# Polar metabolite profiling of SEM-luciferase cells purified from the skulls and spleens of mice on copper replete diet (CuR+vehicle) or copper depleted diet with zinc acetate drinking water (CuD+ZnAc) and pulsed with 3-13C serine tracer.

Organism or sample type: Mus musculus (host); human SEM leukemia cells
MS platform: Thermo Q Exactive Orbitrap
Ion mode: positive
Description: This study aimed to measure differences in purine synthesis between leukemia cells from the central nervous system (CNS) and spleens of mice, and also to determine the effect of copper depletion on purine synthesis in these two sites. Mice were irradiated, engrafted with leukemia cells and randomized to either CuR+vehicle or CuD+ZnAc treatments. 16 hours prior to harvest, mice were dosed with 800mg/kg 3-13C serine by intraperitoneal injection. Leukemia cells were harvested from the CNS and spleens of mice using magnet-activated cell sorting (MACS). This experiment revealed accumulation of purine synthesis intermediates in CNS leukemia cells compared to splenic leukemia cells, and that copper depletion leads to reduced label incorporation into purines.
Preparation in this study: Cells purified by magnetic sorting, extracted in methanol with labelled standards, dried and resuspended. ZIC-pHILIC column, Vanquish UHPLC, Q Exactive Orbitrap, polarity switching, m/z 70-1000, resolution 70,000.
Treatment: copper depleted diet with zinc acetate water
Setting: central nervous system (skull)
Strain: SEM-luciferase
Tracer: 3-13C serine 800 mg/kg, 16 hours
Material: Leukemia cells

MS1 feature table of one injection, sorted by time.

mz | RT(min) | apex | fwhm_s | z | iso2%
273.029 | 10.35 | 9.8e5 | 14 | - | -
303.036 | 10.35 | 6.6e5 | 17 | - | -
346.108 | 10.35 | 3.0e5 | 16 | - | -
252.987 | 10.35 | 2.9e5 | 13 | - | -
554.045 | 10.35 | 2.5e5 | 10 | - | -
181.008 | 10.35 | 1.5e5 | 7 | - | -
360.123 | 10.35 | 1.4e5 | 14 | - | -
432.041 | 10.35 | 1.3e5 | 14 | - | -
184.066 | 10.37 | 5.5e5 | 29 | - | -
954.038 | 10.37 | 2.9e5 | 13 | - | -
790.011 | 10.37 | 2.6e5 | 22 | - | -
730.033 | 10.37 | 1.8e5 | 8 | - | -
247.082 | 10.37 | 1.2e5 | 46 | - | -
210.111 | 10.39 | 1.5e5 | 10 | - | -
196.096 | 10.39 | 1.3e5 | 18 | - | -
138.068 | 10.41 | 2.4e5 | 41 | - | -
187.180 | 10.41 | 1.8e5 | 37 | - | -
200.091 | 10.41 | 1.3e5 | 18 | - | -
172.188 | 10.41 | 1.3e5 | 11 | - | -
737.961 | 10.43 | 9.3e5 | 11 | 1 | 20
186.015 | 10.43 | 6.6e5 | 13 | - | -
214.226 | 10.43 | 4.2e5 | 274 | - | -
794.028 | 10.43 | 3.5e5 | 11 | - | -
449.993 | 10.43 | 3.3e5 | 38 | - | -
164.127 | 10.43 | 2.4e5 | 51 | - | -
438.195 | 10.43 | 2.3e5 | 140 | - | -
194.084 | 10.43 | 2.1e5 | 140 | - | -
692.978 | 10.43 | 2.0e5 | 11 | - | -
725.892 | 10.43 | 1.9e5 | 10 | - | -
350.310 | 10.43 | 1.8e5 | 94 | - | -
508.284 | 10.43 | 1.8e5 | 10 | - | -
72.113 | 10.43 | 1.8e5 | 14 | - | -
723.480 | 10.43 | 1.7e5 | 78 | - | -
411.355 | 10.43 | 1.6e5 | 81 | - | -
790.590 | 10.43 | 1.6e5 | 20 | - | -
403.096 | 10.43 | 1.5e5 | 21 | - | -
72.112 | 10.43 | 1.5e5 | 14 | - | -
153.065 | 10.43 | 1.4e5 | 14 | - | -
468.361 | 10.43 | 1.4e5 | 10 | - | -
710.001 | 10.43 | 1.3e5 | 6 | - | -
